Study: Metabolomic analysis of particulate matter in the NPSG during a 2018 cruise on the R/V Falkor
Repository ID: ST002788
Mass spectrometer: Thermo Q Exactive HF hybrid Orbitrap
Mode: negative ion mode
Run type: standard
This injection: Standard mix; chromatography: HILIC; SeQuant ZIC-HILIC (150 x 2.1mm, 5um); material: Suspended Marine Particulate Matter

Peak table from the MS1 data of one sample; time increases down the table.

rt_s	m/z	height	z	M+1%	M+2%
579	169.917	2.3e5	-	-	-
579	70.945	1.7e5	-	-	-
579	226.907	2.1e5	-	-	-
579	246.870	1.2e5	-	-	-
579	188.847	8.4e4	-	-	-
579	156.911	7.0e4	-	-	-
580	170.881	3.7e5	-	-	-
580	168.884	3.4e5	-	-	-
580	150.918	3.3e5	-	-	-
580	140.965	2.4e5	-	-	-
580	208.934	2.3e5	-	-	-
580	78.918	2.3e5	-	-	-
580	66.009	1.4e5	-	-	-
582	138.066	1.2e5	-	-	-
582	146.071	9.6e4	-	-	-
582	149.046	9.1e4	-	-	-
582	161.046	7.0e4	-	-	-
584	227.908	8.0e4	-	-	-
585	160.051	9.2e4	-	-	-
585	144.056	8.5e4	-	-	-
585	89.013	7.5e4	-	-	-
586	168.924	1.2e5	-	-	-
586	229.905	9.1e4	-	-	-
587	327.120	2.1e5	-	-	-
587	107.043	1.9e5	-	-	-
587	230.901	1.2e5	-	-	-
588	145.051	4.1e5	-	-	-
588	92.024	2.9e5	-	-	-
589	151.950	2.5e5	-	-	-
589	166.927	1.5e5	-	-	-
589	61.017	4.5e5	-	-	-
589	60.869	4.5e5	-	-	-
590	133.984	6.4e5	-	-	-
590	153.948	1.6e5	-	-	-
590	99.044	7.6e4	-	-	-
591	210.938	2.0e5	-	-	-
591	217.108	7.6e4	-	-	-
592	60.983	6.4e5	-	-	-
592	170.833	2.3e5	-	-	-
592	209.941	1.2e5	-	-	-
593	152.947	6.1e5	-	-	-
593	171.831	5.0e5	-	-	-
593	245.043	3.4e5	-	-	-
593	208.941	2.8e5	-	-	-
593	135.029	1.8e5	-	-	-
593	203.092	1.2e5	-	-	-
593	154.944	1.1e5	-	-	-
593	84.008	9.4e4	-	-	-
593	132.951	7.1e4	-	-	-
594	148.051	4.5e5	-	-	-
594	131.035	4.3e5	-	-	-
594	163.062	4.2e5	-	-	-
594	130.040	4.0e5	-	-	-
594	136.051	3.5e5	-	-	-
594	121.051	3.4e5	-	-	-
594	122.035	3.3e5	-	-	-
594	157.051	3.1e5	-	-	-
594	82.029	2.8e5	-	-	-
594	159.066	2.8e5	-	-	-
594	171.067	2.7e5	-	-	-
594	186.078	2.2e5	-	-	-
594	147.067	1.8e5	-	-	-
594	110.035	1.8e5	-	-	-
594	172.062	1.7e5	-	-	-
594	144.056	1.6e5	-	-	-
594	111.055	1.5e5	-	-	-
594	121.040	1.4e5	-	-	-
594	138.066	1.3e5	-	-	-
594	108.019	1.1e5	-	-	-
594	161.082	9.9e4	-	-	-
594	137.035	9.6e4	-	-	-
594	61.010	9.0e4	-	-	-
595	146.071	1.2e5	-	-	-
595	201.077	1.2e5	-	-	-
595	173.828	1.2e5	-	-	-
595	202.073	9.9e4	-	-	-
595	90.008	9.8e4	-	-	-
595	199.804	9.5e4	-	-	-
595	211.939	8.7e4	-	-	-
596	168.835	1.6e5	-	-	-
596	172.830	1.5e5	-	-	-
596	103.998	8.7e4	-	-	-
598	60.870	5.7e5	-	-	-
599	149.994	9.9e4	-	-	-
599	310.898	1.0e5	-	-	-
600	60.967	5.8e5	-	-	-
600	348.870	5.0e5	-	-	-
601	125.899	4.4e5	-	-	-
601	231.087	1.3e5	-	-	-
601	312.130	1.3e5	-	-	-
601	60.974	1.1e5	-	-	-
601	100.039	7.0e4	-	-	-
602	171.138	1.0e5	-	-	-
603	127.039	1.3e5	-	-	-
604	177.077	1.5e5	-	-	-
604	312.397	1.5e5	-	-	-
604	134.987	1.0e5	-	-	-
604	173.977	8.5e4	-	-	-
605	80.964	3.0e5	-	-	-
605	185.082	8.9e4	-	-	-
